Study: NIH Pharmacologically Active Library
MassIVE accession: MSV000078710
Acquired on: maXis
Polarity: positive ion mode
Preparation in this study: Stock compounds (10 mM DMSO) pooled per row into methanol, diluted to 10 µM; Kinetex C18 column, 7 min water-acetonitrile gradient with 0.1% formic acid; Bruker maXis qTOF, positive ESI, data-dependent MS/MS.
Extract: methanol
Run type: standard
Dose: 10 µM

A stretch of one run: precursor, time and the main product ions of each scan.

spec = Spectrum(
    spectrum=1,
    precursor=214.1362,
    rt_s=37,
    peakList={
    47.049: 4,
    61.022: 6,
    96.989: 7,
    101.035: 6,
    128.049: 37,
    129.056: 6,
    134.944: 7,
    142.071: 5,
    144.082: 10,
    144.154: 5,
    145.059: 6,
    145.077: 6,
    146.059: 19,
    154.063: 7,
    157.077: 8,
    157.097: 6,
    160.912: 7,
    169.073: 4,
    170.075: 6,
    171.042: 5,
    171.091: 100,
    172.094: 11,
    173.094: 5,
    181.073: 4,
    181.092: 5,
    182.081: 5,
    184.988: 5,
    187.934: 5,
    197.110: 13,
    198.117: 6,
    212.131: 5
}
)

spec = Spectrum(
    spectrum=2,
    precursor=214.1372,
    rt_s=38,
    peakList={
    46.937: 5,
    57.042: 6,
    94.096: 5,
    101.039: 14,
    102.029: 6,
    103.069: 7,
    104.965: 6,
    106.961: 5,
    113.963: 5,
    116.061: 6,
    121.919: 5,
    128.049: 100,
    128.073: 7,
    129.055: 12,
    129.172: 7,
    130.052: 5,
    139.942: 6,
    143.074: 5,
    144.079: 14,
    145.078: 15,
    146.060: 12,
    146.092: 5,
    147.068: 5,
    154.064: 6,
    156.963: 7,
    157.074: 5,
    158.077: 5,
    162.174: 6,
    169.070: 12,
    171.092: 73,
    173.932: 6,
    181.089: 8,
    182.078: 5,
    198.103: 5
}
)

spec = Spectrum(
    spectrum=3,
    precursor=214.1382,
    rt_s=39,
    peakList={
    66.988: 5,
    68.909: 6,
    78.881: 6,
    101.039: 8,
    111.043: 11,
    116.110: 7,
    119.047: 6,
    128.050: 100,
    129.051: 18,
    130.070: 5,
    142.038: 5,
    143.072: 7,
    144.038: 6,
    144.082: 16,
    145.076: 8,
    146.061: 33,
    147.067: 5,
    151.001: 5,
    151.981: 5,
    154.064: 8,
    157.073: 10,
    160.067: 5,
    166.995: 4,
    168.081: 6,
    169.072: 9,
    170.073: 6,
    170.094: 6,
    171.092: 70,
    172.094: 5,
    173.094: 10,
    173.112: 10,
    183.079: 5,
    184.094: 6,
    197.102: 10
}
)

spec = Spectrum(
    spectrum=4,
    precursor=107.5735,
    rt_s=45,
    peakList={
    46.911: 78,
    88.974: 86,
    90.048: 68,
    92.065: 100,
    101.045: 84,
    102.037: 74,
    102.061: 76,
    103.057: 56,
    105.073: 92
}
)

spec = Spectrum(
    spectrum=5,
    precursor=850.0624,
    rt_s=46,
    peakList={
    133.982: 28,
    313.201: 30,
    329.241: 33,
    394.384: 12,
    431.924: 30,
    575.385: 20,
    605.380: 37,
    648.768: 29,
    652.642: 27,
    656.028: 23,
    675.975: 30,
    676.023: 31,
    676.964: 24,
    683.766: 30,
    693.967: 31,
    695.966: 33,
    713.635: 38,
    728.589: 30,
    808.005: 100,
    809.014: 29,
    809.869: 20,
    809.949: 20,
    810.006: 39
}
)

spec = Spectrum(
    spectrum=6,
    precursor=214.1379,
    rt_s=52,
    peakList={
    102.029: 2,
    119.055: 2,
    128.050: 100,
    129.053: 13,
    130.061: 3,
    143.073: 6,
    144.080: 18,
    145.076: 5,
    146.061: 8,
    154.064: 6,
    156.084: 2,
    157.077: 4,
    168.084: 2,
    169.076: 2,
    171.093: 76,
    172.094: 14,
    197.109: 3
}
)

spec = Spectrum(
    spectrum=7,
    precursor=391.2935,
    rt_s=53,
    peakList={
    116.070: 5,
    149.022: 100,
    177.964: 44,
    193.060: 43,
    232.938: 48,
    257.109: 44,
    261.033: 43,
    309.146: 28,
    310.148: 19,
    342.057: 10
}
)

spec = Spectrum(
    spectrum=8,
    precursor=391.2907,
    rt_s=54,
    peakList={
    95.083: 32,
    108.094: 31,
    121.032: 50,
    148.170: 32,
    149.028: 100,
    167.039: 43,
    192.974: 24,
    204.843: 37,
    225.032: 32,
    232.935: 28,
    264.081: 29,
    282.861: 27,
    310.155: 36,
    313.201: 29,
    327.157: 29,
    352.202: 47,
    389.255: 37
}
)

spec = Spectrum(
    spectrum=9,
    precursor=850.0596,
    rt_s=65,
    peakList={
    167.927: 34,
    211.998: 40,
    271.051: 30,
    299.677: 27,
    339.984: 38,
    360.660: 12,
    374.800: 18,
    399.842: 19,
    470.864: 23,
    495.723: 32,
    566.109: 44,
    573.645: 14,
    583.992: 32,
    602.754: 26,
    612.669: 26,
    615.841: 20,
    620.835: 25,
    655.992: 18,
    675.959: 42,
    676.981: 21,
    807.989: 100,
    809.005: 30,
    809.059: 20,
    809.712: 23,
    810.012: 23,
    811.020: 26,
    812.052: 5,
    818.821: 19
}
)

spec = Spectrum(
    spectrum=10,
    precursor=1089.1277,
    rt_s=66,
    peakList={
    74.075: 27,
    87.902: 22,
    136.058: 37,
    140.961: 33,
    141.029: 29,
    148.003: 27,
    151.077: 89,
    152.078: 30,
    153.082: 20,
    168.103: 100,
    224.997: 16,
    471.141: 21,
    541.364: 35,
    657.696: 25,
    660.414: 5,
    708.657: 11,
    748.727: 25,
    789.994: 17,
    792.671: 22,
    835.593: 16,
    872.072: 9,
    881.029: 16,
    904.165: 25,
    921.993: 14,
    923.024: 25,
    966.572: 23,
    1048.930: 11
}
)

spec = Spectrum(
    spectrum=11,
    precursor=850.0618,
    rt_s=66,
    peakList={
    125.997: 30,
    175.989: 22,
    251.091: 21,
    299.918: 16,
    321.919: 15,
    326.078: 7,
    430.837: 19,
    446.212: 17,
    496.854: 21,
    508.836: 12,
    542.986: 22,
    545.930: 15,
    566.967: 18,
    578.728: 17,
    635.977: 15,
    675.961: 19,
    675.995: 11,
    695.143: 5,
    776.033: 16,
    808.000: 100,
    808.065: 10,
    808.998: 16,
    829.999: 14
}
)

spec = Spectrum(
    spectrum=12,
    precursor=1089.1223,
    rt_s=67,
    peakList={
    100.853: 22,
    101.983: 15,
    136.056: 15,
    151.016: 12,
    151.074: 100,
    151.109: 5,
    152.047: 11,
    152.085: 14,
    163.093: 20,
    168.064: 24,
    168.105: 87,
    169.082: 17,
    169.108: 24,
    171.060: 14,
    207.212: 4,
    279.062: 19,
    563.938: 12,
    666.885: 17,
    680.549: 14,
    752.894: 11,
    758.979: 16,
    805.679: 7,
    818.469: 9,
    882.956: 12,
    890.608: 17,
    905.021: 12,
    921.809: 14,
    922.007: 20,
    923.006: 13,
    924.022: 15,
    944.994: 16,
    1029.937: 12
}
)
